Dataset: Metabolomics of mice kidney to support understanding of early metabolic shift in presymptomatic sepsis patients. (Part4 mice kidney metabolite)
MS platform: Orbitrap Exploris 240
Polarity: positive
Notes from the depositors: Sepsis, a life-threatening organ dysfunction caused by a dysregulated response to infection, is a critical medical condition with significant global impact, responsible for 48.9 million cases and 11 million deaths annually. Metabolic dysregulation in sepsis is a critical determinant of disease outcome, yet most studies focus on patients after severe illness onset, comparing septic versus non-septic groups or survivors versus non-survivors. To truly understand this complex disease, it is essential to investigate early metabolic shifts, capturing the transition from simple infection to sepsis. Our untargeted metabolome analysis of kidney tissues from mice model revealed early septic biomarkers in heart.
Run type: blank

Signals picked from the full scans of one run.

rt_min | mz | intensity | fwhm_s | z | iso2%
9.71 | 564.359 | 8.9e4 | 15 | - | -
9.71 | 518.813 | 8.1e4 | 80 | - | -
9.71 | 557.850 | 7.4e4 | 6 | - | -
9.71 | 127.112 | 7.0e4 | 6 | - | -
9.71 | 587.869 | 7.0e4 | 3 | - | -
9.72 | 177.112 | 1.9e5 | 4 | - | -
9.72 | 281.912 | 8.8e4 | 6 | - | -
9.72 | 237.185 | 7.3e4 | 4 | - | -
9.72 | 144.983 | 6.5e4 | 9 | - | -
9.73 | 584.358 | 5.7e5 | 9 | 1 | -
9.73 | 557.413 | 1.2e5 | 11 | 2 | -
9.73 | 71.049 | 1.1e5 | 3 | - | -
9.73 | 86.060 | 9.4e4 | 277 | - | -
9.73 | 98.079 | 8.1e4 | 20 | - | -
9.74 | 540.332 | 4.5e5 | 9 | 1 | -
9.74 | 372.347 | 3.3e5 | 5 | - | -
9.74 | 394.330 | 3.0e5 | 3 | - | -
9.74 | 449.318 | 2.2e5 | 3 | - | -
9.74 | 434.852 | 8.4e4 | 3 | - | -
9.74 | 103.075 | 8.4e4 | 12 | - | -
9.74 | 267.231 | 8.4e4 | 9 | - | -
9.74 | 113.096 | 7.0e4 | 9 | - | -
9.75 | 253.143 | 8.0e4 | 22 | - | -
9.75 | 221.190 | 7.5e4 | 5 | - | -
9.78 | 343.296 | 1.9e5 | 9 | - | -
9.78 | 267.268 | 1.6e5 | 22 | - | -
9.78 | 535.903 | 8.5e4 | 7 | - | -
9.79 | 267.194 | 2.0e5 | 6 | - | -
9.79 | 127.075 | 6.7e4 | 4 | - | -
9.80 | 406.121 | 2.0e5 | 4 | - | -
9.80 | 193.143 | 8.2e4 | 14 | - | -
9.80 | 482.405 | 7.1e4 | 4 | - | -
9.80 | 420.319 | 6.6e4 | 6 | - | -
9.81 | 209.190 | 1.6e5 | 12 | - | -
9.81 | 535.400 | 1.3e5 | 17 | - | -
9.81 | 244.227 | 1.1e5 | 9 | - | -
9.81 | 221.117 | 1.0e5 | 129 | - | -
9.81 | 281.912 | 9.6e4 | 63 | - | -
9.81 | 84.044 | 7.3e4 | 6 | - | -
9.81 | 153.127 | 7.2e4 | 7 | - | -
9.81 | 139.075 | 6.6e4 | 7 | - | -
9.82 | 507.794 | 1.2e5 | 4 | - | -
9.82 | 72.044 | 9.0e4 | 156 | - | -
9.82 | 99.044 | 8.3e4 | 20 | - | -
9.83 | 571.931 | 1.5e5 | 18 | - | -
9.83 | 470.332 | 9.0e4 | 3 | - | -
9.83 | 369.384 | 7.0e4 | 4 | - | -
9.83 | 245.051 | 6.9e4 | 5 | - | -
9.83 | 163.075 | 6.6e4 | 9 | - | -
9.84 | 299.222 | 1.2e5 | 3 | - | -
9.84 | 339.215 | 1.2e5 | 3 | - | -
9.84 | 240.232 | 1.1e5 | 5 | - | -
9.84 | 337.272 | 6.9e4 | 7 | - | -
9.84 | 446.802 | 6.3e4 | 5 | - | -
9.85 | 214.217 | 2.2e5 | 4 | - | -
9.85 | 383.141 | 1.8e5 | 4 | - | -
9.85 | 848.515 | 6.3e4 | 5 | - | -
9.85 | 135.117 | 5.8e4 | 5 | - | -
9.85 | 479.371 | 5.6e4 | 4 | - | -
9.86 | 249.206 | 9.8e4 | 25 | - | -
9.86 | 557.348 | 7.9e4 | 8 | - | -
9.86 | 143.070 | 6.8e4 | 9 | - | -
9.86 | 570.458 | 6.0e4 | 8 | - | -
9.88 | 301.238 | 1.6e5 | 3 | - | -
9.88 | 189.112 | 1.2e5 | 15 | - | -
9.88 | 512.416 | 7.9e4 | 7 | - | -
9.88 | 97.101 | 7.2e4 | 7 | - | -
9.88 | 359.243 | 6.8e4 | 7 | - | -
9.88 | 158.118 | 5.7e4 | 4 | - | -
9.89 | 790.552 | 1.7e5 | 4 | - | -
9.89 | 103.050 | 7.3e4 | 8 | - | -
9.89 | 758.569 | 6.9e4 | 5 | - | -
9.89 | 96.044 | 6.9e4 | 11 | - | -
9.89 | 294.866 | 6.2e4 | 5 | - | -
9.89 | 89.964 | 6.1e4 | 7 | - | -
9.89 | 281.210 | 5.6e4 | 5 | - | -
9.90 | 746.526 | 4.1e5 | 4 | 1 | -
9.90 | 295.226 | 7.0e4 | 21 | - | -
9.91 | 311.220 | 1.3e5 | 6 | - | -
9.91 | 513.388 | 9.4e4 | 10 | - | -
9.91 | 233.190 | 8.2e4 | 5 | - | -
9.91 | 609.881 | 6.9e4 | 13 | - | -
9.91 | 230.183 | 6.7e4 | 7 | - | -
9.91 | 225.185 | 6.6e4 | 9 | - | -
9.92 | 503.822 | 4.8e5 | 3 | - | -
9.92 | 227.201 | 3.0e5 | 7 | - | -
9.92 | 471.796 | 2.3e5 | 3 | - | -
9.92 | 470.812 | 2.0e5 | 7 | - | -
9.92 | 507.793 | 1.8e5 | 5 | - | -
9.92 | 289.237 | 1.8e5 | 5 | - | -
9.92 | 521.773 | 1.4e5 | 27 | - | -
9.92 | 276.290 | 1.3e5 | 3 | - | -
9.92 | 355.246 | 9.4e4 | 4 | - | -
9.92 | 287.269 | 7.4e4 | 9 | - | -
9.92 | 237.185 | 6.9e4 | 9 | - | -
9.92 | 193.159 | 6.1e4 | 6 | - | -
9.93 | 287.149 | 6.4e4 | 9 | - | -
9.93 | 455.262 | 6.0e4 | 3 | - | -
9.93 | 632.277 | 5.4e4 | 5 | - | -
9.94 | 243.195 | 1.5e5 | 9 | - | -
9.94 | 350.290 | 1.4e5 | 4 | - | -
9.94 | 333.264 | 1.4e5 | 4 | - | -
9.94 | 127.112 | 1.4e5 | 11 | - | -
9.94 | 481.817 | 9.7e4 | 14 | - | -
9.94 | 139.075 | 7.1e4 | 3 | - | -
9.94 | 187.133 | 6.1e4 | 4 | - | -
9.95 | 285.242 | 3.1e5 | 8 | - | -
9.95 | 329.211 | 2.0e5 | 3 | - | -
9.95 | 356.353 | 1.4e5 | 3 | - | -
9.95 | 624.237 | 8.3e4 | 55 | - | -
9.95 | 600.698 | 7.9e4 | 12 | - | -
9.95 | 135.117 | 7.7e4 | 43 | - | -
9.95 | 172.170 | 6.6e4 | 13 | - | -
9.96 | 804.490 | 9.3e4 | 33 | - | -
9.96 | 85.101 | 8.5e4 | 22 | - | -
9.96 | 434.853 | 7.4e4 | 18 | - | -
9.97 | 371.101 | 3.1e5 | 5 | 1 | -
9.97 | 394.316 | 3.1e5 | 4 | - | -
9.97 | 223.064 | 2.2e5 | 4 | - | -
9.97 | 377.289 | 1.2e5 | 3 | - | -
9.97 | 70.065 | 8.9e4 | 45 | - | -
9.97 | 239.201 | 5.6e4 | 4 | - | -
9.98 | 480.157 | 3.4e5 | 4 | 1 | -
9.98 | 297.082 | 3.0e5 | 4 | - | -
9.98 | 445.120 | 2.7e5 | 4 | 1 | -
9.98 | 167.055 | 1.5e5 | 3 | - | -
9.98 | 441.298 | 8.9e4 | 21 | - | -
9.98 | 270.279 | 7.5e4 | 6 | - | -
9.98 | 440.268 | 6.6e4 | 13 | - | -
10.00 | 89.071 | 8.6e4 | 161 | - | -
10.00 | 467.875 | 6.7e4 | 3 | - | -
10.00 | 265.253 | 6.4e4 | 9 | - | -
10.00 | 319.284 | 6.4e4 | 28 | - | -
10.01 | 261.242 | 8.9e4 | 3 | - | -
10.01 | 359.243 | 8.9e4 | 19 | - | -
10.02 | 358.241 | 1.5e5 | 6 | - | -
10.02 | 495.224 | 7.7e4 | 36 | - | -
10.02 | 84.044 | 7.4e4 | 12 | - | -
10.02 | 127.075 | 6.8e4 | 17 | - | -
10.02 | 152.969 | 5.6e4 | 5 | - | -
10.03 | 258.214 | 1.0e5 | 92 | - | -
10.03 | 348.275 | 9.8e4 | 3 | - | -
10.03 | 193.122 | 5.9e4 | 3 | - | -
10.03 | 331.889 | 5.3e4 | 4 | - | -
10.04 | 367.252 | 2.1e5 | 3 | - | -
10.04 | 400.342 | 1.2e5 | 5 | - | -
10.04 | 246.178 | 7.5e4 | 24 | - | -
10.05 | 353.230 | 3.8e5 | 9 | 1 | -
10.05 | 294.240 | 3.4e5 | 5 | - | -
10.05 | 653.407 | 8.8e4 | 14 | - | -
10.05 | 229.143 | 6.6e4 | 13 | - | -
10.06 | 398.233 | 2.1e5 | 4 | - | -
10.06 | 129.055 | 9.1e4 | 29 | - | -
10.06 | 369.384 | 6.7e4 | 14 | - | -
10.06 | 207.174 | 6.5e4 | 11 | - | -
10.07 | 549.416 | 2.4e5 | 16 | 2 | -
10.07 | 587.868 | 7.7e4 | 7 | - | -
10.07 | 237.185 | 7.6e4 | 21 | - | -
10.07 | 199.133 | 5.8e4 | 8 | - | -
10.08 | 215.093 | 1.0e5 | 132 | - | -
10.08 | 593.442 | 7.7e4 | 13 | - | -
10.08 | 96.044 | 7.1e4 | 21 | - | -
10.08 | 200.165 | 6.8e4 | 6 | - | -
10.08 | 632.278 | 6.1e4 | 8 | - | -
10.09 | 309.240 | 1.2e5 | 29 | - | -
10.09 | 631.393 | 1.0e5 | 26 | - | -
10.09 | 467.875 | 8.5e4 | 32 | - | -
10.09 | 579.362 | 7.2e4 | 21 | - | -
10.09 | 197.117 | 6.9e4 | 14 | - | -
10.09 | 564.360 | 6.9e4 | 10 | - | -
10.09 | 157.085 | 6.5e4 | 9 | - | -
10.09 | 517.779 | 6.2e4 | 10 | - | -
10.09 | 380.301 | 6.1e4 | 6 | - | -
10.09 | 350.327 | 5.9e4 | 7 | - | -
10.11 | 300.290 | 8.1e4 | 18 | - | -
10.11 | 193.143 | 7.8e4 | 45 | - | -
10.11 | 139.075 | 7.4e4 | 12 | - | -
10.11 | 469.362 | 7.2e4 | 6 | - | -
10.11 | 440.869 | 7.1e4 | 5 | - | -
10.11 | 150.112 | 6.8e4 | 7 | - | -
10.11 | 550.420 | 5.7e4 | 4 | - | -
10.11 | 129.091 | 5.6e4 | 4 | - | -
10.11 | 225.111 | 5.4e4 | 8 | - | -
10.12 | 491.309 | 9.3e4 | 38 | - | -
10.12 | 332.860 | 7.6e4 | 30 | - | -
10.12 | 548.452 | 7.2e4 | 21 | - | -
10.12 | 287.149 | 7.0e4 | 11 | - | -
10.12 | 193.159 | 5.5e4 | 6 | - | -
10.13 | 239.199 | 8.3e4 | 4 | - | -
10.13 | 326.147 | 6.4e4 | 15 | - | -
10.13 | 287.269 | 6.2e4 | 7 | - | -
10.13 | 244.227 | 5.8e4 | 7 | - | -
10.14 | 360.363 | 1.7e5 | 5 | - | -
10.14 | 513.322 | 9.1e4 | 37 | - | -
10.14 | 175.090 | 8.8e4 | 36 | - | -
10.14 | 469.296 | 8.0e4 | 13 | - | -
10.14 | 225.185 | 7.2e4 | 26 | - | -
10.14 | 336.311 | 6.6e4 | 7 | - | -
10.14 | 268.227 | 6.5e4 | 5 | - | -
10.14 | 220.935 | 6.4e4 | 5 | - | -
10.15 | 313.274 | 4.6e5 | 13 | - | -
10.15 | 250.214 | 1.8e5 | 4 | - | -
10.15 | 427.378 | 7.5e4 | 7 | - | -
10.15 | 144.983 | 7.0e4 | 4 | - | -
10.15 | 73.969 | 7.0e4 | 17 | - | -
10.15 | 213.160 | 6.6e4 | 9 | - | -
10.16 | 206.089 | 8.5e4 | 88 | - | -
10.16 | 67.054 | 5.9e4 | 3 | - | -
10.16 | 202.144 | 5.2e4 | 9 | - | -
10.17 | 168.102 | 5.4e4 | 6 | - | -
10.18 | 143.107 | 6.2e4 | 4 | - | -
10.19 | 321.240 | 1.4e5 | 11 | - | -
10.19 | 314.277 | 9.5e4 | 9 | - | -
10.19 | 296.899 | 7.6e4 | 15 | - | -
10.19 | 467.301 | 6.1e4 | 5 | - | -
10.19 | 294.866 | 5.2e4 | 7 | - | -
10.21 | 586.453 | 9.4e4 | 3 | - | -
10.21 | 471.796 | 8.3e4 | 11 | - | -
10.21 | 131.070 | 7.2e4 | 16 | - | -
10.21 | 631.895 | 6.3e4 | 7 | - | -
10.21 | 153.127 | 6.2e4 | 7 | - | -
10.21 | 88.087 | 5.8e4 | 7 | - | -
10.22 | 542.426 | 8.5e4 | 3 | - | -
10.22 | 285.206 | 6.6e4 | 11 | - | -
10.23 | 387.322 | 1.0e5 | 3 | - | -
10.23 | 470.812 | 6.7e4 | 7 | - | -
10.23 | 448.350 | 6.0e4 | 4 | - | -
10.24 | 320.316 | 1.7e5 | 4 | - | -
10.24 | 303.289 | 1.4e5 | 5 | - | -
10.24 | 315.134 | 7.2e4 | 21 | - | -
10.24 | 350.947 | 7.0e4 | 28 | - | -
10.24 | 113.096 | 6.9e4 | 26 | - | -
10.24 | 195.101 | 5.4e4 | 5 | - | -
10.25 | 261.242 | 5.9e5 | 4 | - | -
10.25 | 498.400 | 1.0e5 | 3 | - | -
10.25 | 477.301 | 8.9e4 | 24 | - | -
10.25 | 197.154 | 8.6e4 | 37 | - | -
10.25 | 716.437 | 8.2e4 | 30 | - | -
10.25 | 535.335 | 8.2e4 | 18 | - | -
10.26 | 527.403 | 1.6e5 | 20 | - | -
10.26 | 454.374 | 9.1e4 | 3 | - | -
10.26 | 318.264 | 9.1e4 | 37 | - | -
10.26 | 184.133 | 7.3e4 | 11 | - | -
10.26 | 369.384 | 7.3e4 | 5 | - | -
10.26 | 609.881 | 7.3e4 | 5 | - | -
10.26 | 198.185 | 7.1e4 | 24 | - | -
10.26 | 67.054 | 6.6e4 | 5 | - | -
10.27 | 385.154 | 4.0e5 | 4 | 1 | -
10.27 | 305.269 | 1.7e5 | 4 | - | -
10.27 | 394.214 | 1.4e5 | 3 | - | -
10.27 | 410.348 | 8.5e4 | 3 | - | -
10.27 | 326.269 | 7.7e4 | 5 | - | -
10.27 | 246.243 | 5.7e4 | 9 | - | -
10.28 | 311.295 | 1.3e5 | 17 | - | -
10.28 | 187.133 | 8.8e4 | 14 | - | -
10.28 | 401.128 | 8.5e4 | 3 | - | -
10.28 | 163.075 | 7.9e4 | 36 | - | -
10.28 | 254.248 | 7.8e4 | 5 | - | -
10.28 | 394.352 | 6.3e4 | 13 | - | -
10.28 | 142.123 | 6.2e4 | 7 | - | -
10.28 | 601.375 | 5.9e4 | 11 | - | -
10.29 | 194.115 | 4.5e5 | 6 | - | -
10.29 | 283.263 | 3.8e5 | 110 | 1 | -
10.29 | 281.210 | 9.8e4 | 7 | - | -
10.29 | 265.253 | 9.5e4 | 26 | - | -
10.29 | 154.123 | 8.5e4 | 8 | - | -
10.29 | 223.169 | 8.3e4 | 127 | - | -
10.29 | 397.272 | 7.5e4 | 22 | - | -
10.29 | 361.222 | 7.1e4 | 15 | - | -
10.29 | 88.022 | 6.9e4 | 4 | - | -
10.29 | 247.206 | 6.6e4 | 3 | - | -
10.29 | 199.133 | 6.4e4 | 6 | - | -
10.30 | 325.235 | 2.0e5 | 5 | - | -
10.30 | 135.080 | 8.2e4 | 5 | - | -
10.30 | 303.253 | 7.8e4 | 5 | - | -
10.30 | 380.337 | 7.7e4 | 10 | - | -
10.30 | 143.107 | 7.0e4 | 4 | - | -
10.30 | 119.085 | 6.7e4 | 30 | - | -
10.32 | 527.905 | 9.6e4 | 17 | - | -
10.32 | 111.080 | 9.4e4 | 42 | - | -
10.32 | 183.138 | 9.3e4 | 44 | - | -
10.32 | 97.101 | 8.8e4 | 16 | - | -
10.32 | 174.962 | 6.6e4 | 6 | - | -
10.32 | 645.474 | 5.8e4 | 9 | - | -
10.33 | 399.272 | 1.2e5 | 7 | - | -
10.33 | 143.070 | 7.0e4 | 30 | - | -
10.33 | 187.096 | 6.3e4 | 5 | - | -
10.33 | 365.303 | 5.8e4 | 9 | - | -
10.34 | 286.274 | 3.3e5 | 4 | - | -
10.34 | 422.311 | 9.7e4 | 38 | - | -
10.34 | 230.183 | 6.4e4 | 8 | - | -
10.34 | 313.310 | 5.9e4 | 8 | - | -
10.34 | 213.160 | 5.9e4 | 14 | - | -
10.34 | 144.983 | 5.6e4 | 6 | - | -
10.35 | 277.180 | 8.6e4 | 59 | - | -
10.35 | 125.032 | 8.5e4 | 50 | - | -
10.35 | 489.314 | 7.5e4 | 6 | - | -
10.35 | 472.781 | 7.3e4 | 10 | - | -
10.35 | 414.270 | 5.5e4 | 5 | - | -
10.36 | 149.961 | 1.3e5 | 23 | - | -
10.36 | 181.987 | 8.6e4 | 5 | - | -
10.36 | 587.868 | 8.2e4 | 9 | - | -
10.36 | 287.149 | 7.7e4 | 17 | - | -
10.36 | 85.101 | 6.7e4 | 9 | - | -
10.36 | 89.964 | 6.6e4 | 5 | - | -
10.36 | 185.154 | 5.8e4 | 11 | - | -
10.37 | 503.822 | 4.9e5 | 3 | - | -
10.37 | 294.920 | 3.7e5 | 3 | - | -
10.37 | 471.796 | 2.5e5 | 3 | - | -
10.37 | 507.794 | 2.5e5 | 3 | - | -
10.37 | 470.812 | 2.4e5 | 3 | - | -
10.37 | 521.773 | 2.3e5 | 4 | - | -
10.37 | 168.102 | 6.2e4 | 3 | - | -
10.37 | 156.102 | 5.6e4 | 5 | - | -
10.38 | 135.102 | 6.3e4 | 4 | - | -
10.38 | 256.300 | 6.0e4 | 6 | - | -
10.38 | 207.159 | 6.0e4 | 5 | - | -
10.38 | 295.226 | 5.8e4 | 5 | - | -
10.39 | 359.243 | 7.3e4 | 23 | - | -
10.39 | 479.371 | 7.2e4 | 11 | - | -
10.39 | 215.126 | 7.1e4 | 13 | - | -
10.39 | 600.698 | 7.0e4 | 26 | - | -
10.39 | 499.816 | 6.7e4 | 5 | - | -
10.39 | 570.458 | 6.7e4 | 11 | - | -
10.39 | 114.055 | 6.1e4 | 5 | - | -
10.41 | 463.343 | 1.0e5 | 3 | - | -
10.41 | 631.393 | 7.6e4 | 15 | - | -
10.41 | 321.240 | 7.3e4 | 3 | - | -
10.41 | 347.125 | 6.8e4 | 14 | - | -
10.42 | 444.299 | 3.0e5 | 5 | - | -
10.42 | 449.255 | 2.2e5 | 5 | - | -
10.42 | 131.070 | 7.1e4 | 16 | - | -
10.42 | 380.337 | 6.1e4 | 5 | - | -
10.42 | 196.126 | 5.4e4 | 9 | - | -
10.44 | 364.342 | 4.1e5 | 5 | - | -
10.44 | 471.237 | 3.8e5 | 4 | 1 | -
10.44 | 487.211 | 1.7e5 | 4 | - | -
10.44 | 347.316 | 1.5e5 | 6 | - | -
10.44 | 419.818 | 8.6e4 | 3 | - | -
10.44 | 174.962 | 7.3e4 | 8 | - | -
10.44 | 200.165 | 6.8e4 | 5 | - | -
10.44 | 197.117 | 6.7e4 | 5 | - | -
10.45 | 441.330 | 1.1e5 | 15 | - | -
10.45 | 477.301 | 8.7e4 | 20 | - | -
10.45 | 84.044 | 8.2e4 | 22 | - | -
10.45 | 615.455 | 7.1e4 | 9 | - | -
10.45 | 237.185 | 6.7e4 | 3 | - | -
10.46 | 371.101 | 3.9e5 | 5 | 1 | -
10.46 | 403.128 | 8.9e4 | 3 | - | -
10.46 | 609.881 | 7.5e4 | 3 | - | -
10.46 | 153.127 | 7.0e4 | 10 | - | -
10.47 | 183.174 | 7.3e4 | 45 | - | -
10.47 | 369.384 | 7.1e4 | 10 | - | -
10.47 | 268.227 | 6.9e4 | 16 | - | -
10.47 | 246.178 | 6.8e4 | 13 | - | -
10.47 | 67.054 | 5.6e4 | 7 | - | -
10.48 | 505.390 | 1.4e5 | 23 | 2 | -
10.48 | 776.573 | 1.1e5 | 8 | - | -
10.49 | 471.796 | 1.5e5 | 12 | - | -
10.49 | 420.319 | 9.0e4 | 64 | - | -
10.49 | 483.816 | 8.0e4 | 12 | - | -
10.49 | 782.570 | 7.8e4 | 14 | - | -
10.49 | 103.075 | 7.2e4 | 16 | - | -
10.49 | 287.269 | 6.4e4 | 9 | - | -
10.49 | 253.142 | 6.1e4 | 16 | - | -
10.49 | 472.781 | 5.4e4 | 5 | - | -
10.50 | 228.232 | 4.4e5 | 6 | 1 | -
10.50 | 732.547 | 2.0e5 | 7 | 1 | -
10.50 | 109.065 | 8.4e4 | 28 | - | -
10.50 | 98.079 | 8.3e4 | 57 | - | -
10.50 | 246.862 | 8.1e4 | 13 | - | -
10.50 | 587.868 | 6.9e4 | 9 | - | -
10.50 | 158.118 | 6.1e4 | 5 | - | -
10.50 | 230.183 | 5.9e4 | 7 | - | -
10.51 | 502.840 | 7.9e4 | 14 | - | -
10.51 | 157.084 | 6.0e4 | 6 | - | -
10.51 | 319.284 | 5.6e4 | 5 | - | -
10.52 | 688.521 | 3.3e5 | 5 | 1 | -
10.52 | 89.964 | 6.8e4 | 6 | - | -
10.52 | 691.351 | 6.7e4 | 7 | - | -
10.52 | 97.101 | 5.5e4 | 6 | - | -
10.52 | 593.442 | 5.3e4 | 5 | - | -
10.53 | 314.269 | 1.6e5 | 5 | - | -
10.53 | 402.358 | 7.6e4 | 12 | - | -
10.53 | 323.916 | 7.3e4 | 20 | - | -
10.53 | 181.987 | 7.0e4 | 5 | - | -
10.53 | 308.280 | 6.1e4 | 11 | - | -
10.53 | 331.889 | 6.0e4 | 8 | - | -
10.53 | 244.227 | 5.9e4 | 8 | - | -
10.53 | 296.899 | 5.8e4 | 8 | - | -
10.55 | 601.374 | 7.6e4 | 24 | - | -
10.55 | 282.204 | 5.9e4 | 12 | - | -
10.56 | 193.122 | 7.5e4 | 27 | - | -
10.56 | 96.044 | 7.3e4 | 12 | - | -
10.56 | 579.363 | 6.4e4 | 4 | - | -
10.56 | 573.358 | 5.6e4 | 7 | - | -
10.57 | 408.369 | 5.2e5 | 5 | 1 | -
10.57 | 515.263 | 2.3e5 | 5 | - | -
10.57 | 493.281 | 2.0e5 | 5 | - | -
10.57 | 601.471 | 1.8e5 | 6 | - | -
